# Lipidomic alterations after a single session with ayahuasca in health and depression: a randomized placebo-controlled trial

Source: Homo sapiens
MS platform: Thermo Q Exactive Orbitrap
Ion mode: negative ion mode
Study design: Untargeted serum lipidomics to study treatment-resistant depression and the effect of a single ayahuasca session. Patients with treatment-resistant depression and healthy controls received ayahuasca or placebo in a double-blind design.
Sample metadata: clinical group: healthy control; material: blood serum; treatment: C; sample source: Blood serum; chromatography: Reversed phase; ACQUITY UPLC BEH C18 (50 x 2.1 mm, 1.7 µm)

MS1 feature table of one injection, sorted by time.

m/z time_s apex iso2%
171.0275 115 1.1e5 -
399.0397 115 1.1e5 -
375.1659 115 1.1e5 -
124.0014 115 1.0e5 -
197.0793 115 8.5e4 -
213.1133 115 8.4e4 -
374.9196 115 8.2e4 -
283.1187 115 7.5e4 -
336.9097 116 4.3e5 -
280.9787 116 4.1e5 -
128.0046 116 3.0e5 -
660.8961 116 1.2e5 -
240.9453 116 1.1e5 -
300.0093 116 1.1e5 -
518.8718 116 9.8e4 -
225.1118 116 9.7e4 -
299.1499 116 9.3e4 -
116.0798 116 9.0e4 -
129.0055 116 7.7e4 -
176.9836 116 7.5e4 -
365.0312 116 7.4e4 -
127.0764 116 7.4e4 -
331.1761 116 7.3e4 -
314.9823 117 1.5e5 -
600.8743 117 1.4e5 -
283.0286 117 1.1e5 -
426.9334 117 1.1e5 -
501.9169 117 1.0e5 -
197.1183 117 9.5e4 -
345.1555 117 9.2e4 -
404.9509 117 9.1e4 -
137.0608 117 7.9e4 -
393.1710 117 7.9e4 -
176.9292 117 7.6e4 -
255.9603 118 2.8e5 -
194.9398 118 2.1e5 -
358.8914 118 1.3e5 -
313.1653 118 9.5e4 -
175.0974 118 9.3e4 -
217.1081 118 8.9e4 -
144.0277 118 2.4e5 -
556.8563 118 1.6e5 -
231.1753 118 1.4e5 -
146.9707 118 1.4e5 -
415.8867 118 1.1e5 -
174.0018 118 1.1e5 -
474.9079 118 8.5e4 -
148.9701 119 2.8e5 -
197.9631 119 2.4e5 -
131.0613 119 7.8e4 -
121.9441 120 4.7e5 -
230.0281 120 1.8e5 -
474.8538 120 2.1e5 -
247.1702 123 1.3e5 -
300.9120 124 8.5e4 -
146.9599 126 1.4e5 -
172.9498 126 8.6e4 -
817.5784 126 7.7e4 -
172.1061 126 7.3e4 -
233.9783 130 1.4e5 -
323.1894 131 1.0e5 -
309.2047 132 1.4e5 -
376.8913 132 1.1e5 -
274.9718 132 3.9e5 -
314.8733 132 1.0e5 -
165.0192 132 7.7e4 -
534.8204 133 8.7e4 -
409.2358 135 1.4e5 -
238.9940 138 1.6e5 -
270.9350 138 1.6e5 -
162.9398 138 1.1e5 -
330.9016 138 2.4e5 -
320.9969 138 1.9e5 -
142.9751 138 1.4e5 -
408.8792 138 8.1e4 -
467.3119 139 1.8e5 -
412.9046 139 1.6e5 -
352.9380 139 1.4e5 -
402.9997 139 7.4e4 -
589.3379 140 9.0e4 -
430.8604 140 1.6e5 -
172.9655 140 8.9e4 -
183.0046 140 8.0e4 -
146.9604 141 1.3e5 -
172.9501 141 8.5e4 -
136.9360 141 7.8e4 -
294.9425 141 7.2e4 -
334.9927 143 8.0e4 -
186.1136 144 7.6e4 -
307.1222 145 1.4e5 -
512.8384 146 1.2e5 -
335.2204 147 1.5e5 -
349.2051 148 1.2e5 -
125.8999 149 9.4e4 -
146.9602 150 1.3e5 -
141.0628 150 1.3e5 -
274.8793 150 8.8e4 -
156.9514 152 1.1e5 -
165.0192 153 8.3e4 -
155.1077 154 7.9e4 -
146.9601 157 1.3e5 -
234.9758 157 1.2e5 -
430.8355 157 2.0e5 -
141.0611 157 1.4e5 -
172.9501 157 8.4e4 -
235.9209 158 7.5e4 -
434.8612 159 4.0e5 -
332.8838 160 1.3e5 -
385.2359 160 1.1e5 -
251.1482 160 7.5e4 -
352.8570 160 8.5e4 -
140.9736 162 1.1e5 -
117.0194 162 7.3e4 -
371.8682 163 2.2e5 -
265.1478 163 7.5e4 -
392.9063 164 3.5e5 -
494.8279 164 1.1e5 -
141.0114 166 2.7e5 -
146.9601 166 1.4e5 -
372.8650 166 1.7e5 -
350.8501 166 7.3e4 -
435.8609 167 1.2e5 -
431.3013 167 9.3e4 -
248.0799 169 1.0e5 -
436.8583 169 8.9e4 -
315.9272 169 3.9e5 -
293.8911 170 3.7e5 -
470.8280 170 8.7e4 -
234.9288 171 1.1e5 -
141.0616 172 1.3e5 -
452.8728 172 8.4e4 -
654.8083 172 9.3e4 -
311.9015 173 3.8e5 -
141.0114 174 2.6e5 -
375.8939 174 2.0e5 -
572.8053 174 1.4e5 -
312.8988 175 2.8e5 -
352.9487 175 1.3e5 -
509.8125 175 7.5e4 -
149.0607 176 7.4e4 -
375.2207 177 4.7e5 -
294.8882 177 2.8e5 -
141.0112 180 2.4e5 -
129.0194 181 1.1e5 -
412.8243 181 7.7e4 -
508.8125 181 1.3e5 -
550.7693 182 8.2e4 -
524.2781 183 1.8e5 -
448.8462 183 1.3e5 -
329.2486 186 2.7e5 -
274.8794 187 8.2e4 -
339.1394 188 1.1e5 -
406.9361 188 9.0e4 -
231.0873 188 8.4e4 -
337.1427 189 2.8e5 -
114.9363 189 8.5e4 -
347.1714 189 3.8e5 -
393.9042 189 1.9e5 -
146.9604 189 1.3e5 -
127.0765 189 7.5e4 -
125.9001 190 9.9e4 -
348.2755 192 1.8e5 -
146.9602 192 1.5e5 -
355.0107 192 8.5e4 -
111.0200 192 8.5e4 -
283.1916 192 7.8e4 -
229.1443 192 7.4e4 -
355.9778 194 4.5e5 -
334.8966 194 2.7e5 -
500.2781 194 2.0e5 -
314.9803 194 1.9e5 -
217.0187 194 1.3e5 -
550.8395 194 1.0e5 -
339.2903 194 7.8e4 -
171.0663 194 7.6e4 -
387.2026 194 7.5e4 -
467.3130 195 1.8e5 -
330.9559 195 1.4e5 -
146.9610 195 1.1e5 -
468.8367 195 8.2e4 -
141.0122 196 2.4e5 -
452.8730 196 8.0e4 -
412.8950 197 1.8e5 -
378.9849 197 1.3e5 -
614.9843 197 1.9e5 -
218.9633 197 9.4e4 -
327.1806 197 8.7e4 -
817.5790 197 7.4e4 -
490.8731 198 1.3e5 -
568.9480 198 1.2e5 -
444.8637 200 8.6e4 -
267.2330 200 2.5e5 -
217.0877 200 1.9e5 -
442.8664 200 1.6e5 -
188.0353 200 1.4e5 -
538.9983 201 2.2e5 -
382.0125 201 1.4e5 -
141.0626 201 1.1e5 -
470.2788 201 1.0e5 -
169.0170 201 8.1e4 -
221.9994 203 1.3e5 -
301.0105 203 1.3e5 -
418.9545 203 8.2e4 -
367.8854 203 7.3e4 -
284.0301 203 3.7e5 -
390.9138 203 2.2e5 -
203.9908 203 1.9e5 -
428.9150 203 1.6e5 -
396.9821 203 1.3e5 -
457.9983 203 9.8e4 -
543.2842 203 8.4e4 -
287.9114 204 3.4e5 -
336.9519 204 2.3e5 -
178.9782 204 1.0e5 -
400.9983 205 2.7e5 -
269.0131 205 1.7e5 -
217.0215 205 1.2e5 -
547.8627 205 1.1e5 -
510.9177 205 7.5e4 -
256.9459 206 4.3e5 -
255.9486 206 4.3e5 -
216.9944 206 4.2e5 -
217.0902 206 1.7e5 -
189.0074 206 1.6e5 -
412.9502 206 1.1e5 -
165.0408 206 9.5e4 -
401.2180 206 8.6e4 -
271.2281 206 8.2e4 -
402.9960 206 8.1e4 -
478.9839 206 7.9e4 -
184.0103 206 7.8e4 -
334.9704 206 7.8e4 -
375.9956 206 3.5e5 -
343.0370 206 3.2e5 31
174.9924 206 3.2e5 -
360.9767 206 3.0e5 -
476.9844 206 3.0e5 -
380.0049 206 1.4e5 -
159.0149 206 8.8e4 -
416.9739 206 8.7e4 -
271.9256 206 7.7e4 -
173.0454 206 7.3e4 -
394.9814 207 4.0e5 -
318.9951 207 3.9e5 21
373.8975 207 3.2e5 -
441.0178 207 3.1e5 -
330.8926 207 2.7e5 -
476.2779 207 2.3e5 -
216.9888 207 2.1e5 -
532.9813 207 2.0e5 -
264.9461 207 1.9e5 -
224.9928 207 1.6e5 -
222.9764 207 1.5e5 -
217.0139 208 4.7e5 -
379.0039 208 3.2e5 -
285.0261 208 3.1e5 -
194.9557 208 2.4e5 -
204.0264 208 1.9e5 -
157.0355 208 1.6e5 -
302.9989 208 1.6e5 -
414.8728 208 1.1e5 -
279.0393 208 1.1e5 -
206.9804 208 9.8e4 -
351.2202 208 9.7e4 -
468.8365 208 7.9e4 -
274.9620 208 7.9e4 -
218.9992 208 4.4e5 -
216.9186 208 2.0e5 -
517.0036 208 2.0e5 -
523.0206 208 1.1e5 -
188.9718 208 8.5e4 -
501.0263 208 7.3e4 -
314.9157 209 3.1e5 -
344.9989 209 2.5e5 -
176.9809 209 1.8e5 -
330.9470 209 1.7e5 -
201.0354 209 1.6e5 -
216.9846 209 9.2e4 -
194.9817 209 8.9e4 -
452.2940 209 8.5e4 -
309.0317 209 8.5e4 -
353.9292 209 8.5e4 -
221.0665 210 4.0e5 -
365.0315 210 2.3e5 -
392.8926 210 1.2e5 -
376.9437 210 7.5e4 -
203.9827 211 1.7e5 -
194.9280 211 1.3e5 -
599.0068 211 1.0e5 -
470.8850 211 9.5e4 -
189.9795 211 9.5e4 -
194.9401 211 7.6e4 -
256.9194 212 1.5e5 -
425.0404 212 9.5e4 -
361.2594 212 9.3e4 -
316.9122 212 7.6e4 -
217.0118 213 3.4e5 -
366.8859 213 3.1e5 -
216.9161 213 1.6e5 -
433.9550 213 1.4e5 -
290.9059 213 1.1e5 -
219.9991 213 1.1e5 -
188.0104 213 1.0e5 -
472.9169 213 9.6e4 -
272.9227 213 8.3e4 -
412.9374 213 7.4e4 -
285.2074 213 7.2e4 -
408.8696 214 1.6e5 -
467.3128 214 2.4e5 -
385.9703 216 1.7e5 -
356.9773 216 1.0e5 -
156.9515 216 7.9e4 -
348.2755 217 8.1e4 -
346.8786 217 4.2e5 -
305.2486 217 2.7e5 -
175.0975 217 8.2e4 -
237.9504 219 1.0e5 -
125.9000 219 9.6e4 -
276.9313 219 9.3e4 -
303.1815 219 9.3e4 -
353.9293 219 7.8e4 -
140.9732 220 1.1e5 -
230.9345 221 7.5e4 -
469.8853 222 2.9e5 -
141.0112 222 2.2e5 -
451.8751 222 1.3e5 -
172.1060 222 8.2e4 -
229.1442 222 7.5e4 -
171.0663 222 8.2e4 -
163.0400 223 9.1e4 -
223.7981 223 7.9e4 -
268.9014 225 2.7e5 -
140.9863 225 9.6e4 -
348.8755 225 2.0e5 -
543.2983 225 2.0e5 -
146.9598 225 1.4e5 -
201.0158 225 8.8e4 -
111.0200 225 7.6e4 -
345.1554 226 7.9e4 -
265.1478 228 1.1e5 -
217.0905 228 1.1e5 -
519.2791 228 8.7e4 -
188.8976 228 2.6e5 -
209.9341 228 2.1e5 -
216.9193 228 1.4e5 -
364.9281 228 1.2e5 -
141.0626 228 9.4e4 -
123.0564 228 8.2e4 -
125.9002 229 1.1e5 -
550.2824 229 9.3e4 -
367.8855 229 8.0e4 -
172.9501 229 7.5e4 -
426.8530 229 7.5e4 -
270.8985 230 1.5e5 -
376.8912 230 7.7e4 -
444.8636 231 9.4e4 -
136.8630 231 7.6e4 -
122.0329 232 9.9e4 -
376.9438 232 9.3e4 -
314.8733 232 8.4e4 -
424.8561 233 1.2e5 -
258.9163 233 8.0e4 -
358.9453 233 7.2e4 -
412.8738 233 1.2e5 -
255.1238 234 1.0e5 -
249.1496 234 7.9e4 -
231.0872 234 7.4e4 -
173.1043 235 1.0e5 -
512.8384 235 9.2e4 -
125.9001 235 8.3e4 -
419.2394 236 1.1e5 -
396.1459 236 8.4e4 -
413.2220 237 3.5e5 -
495.2250 237 9.8e4 -
397.2443 237 9.5e4 -
211.9313 237 8.9e4 -
393.2676 237 8.5e4 -
146.9605 238 1.2e5 -
293.9455 239 1.2e5 -
429.1982 239 8.5e4 -
467.3117 240 2.2e5 -
295.9202 240 2.0e5 -
173.0454 240 7.4e4 -
289.9086 241 1.5e5 -
216.9887 241 1.4e5 -
301.1657 241 7.8e4 -
141.0114 242 2.2e5 -
146.9599 242 1.3e5 -
336.8937 243 1.4e5 -
375.1660 243 8.3e4 -
254.9067 243 7.9e4 -
396.8764 244 7.3e4 -
236.9531 244 1.4e5 -
241.1808 244 1.1e5 -
125.9001 244 1.0e5 -
316.9249 244 9.5e4 -
365.8885 246 1.4e5 -
358.9509 246 7.8e4 -
156.9514 246 7.6e4 -
251.1482 247 1.0e5 -
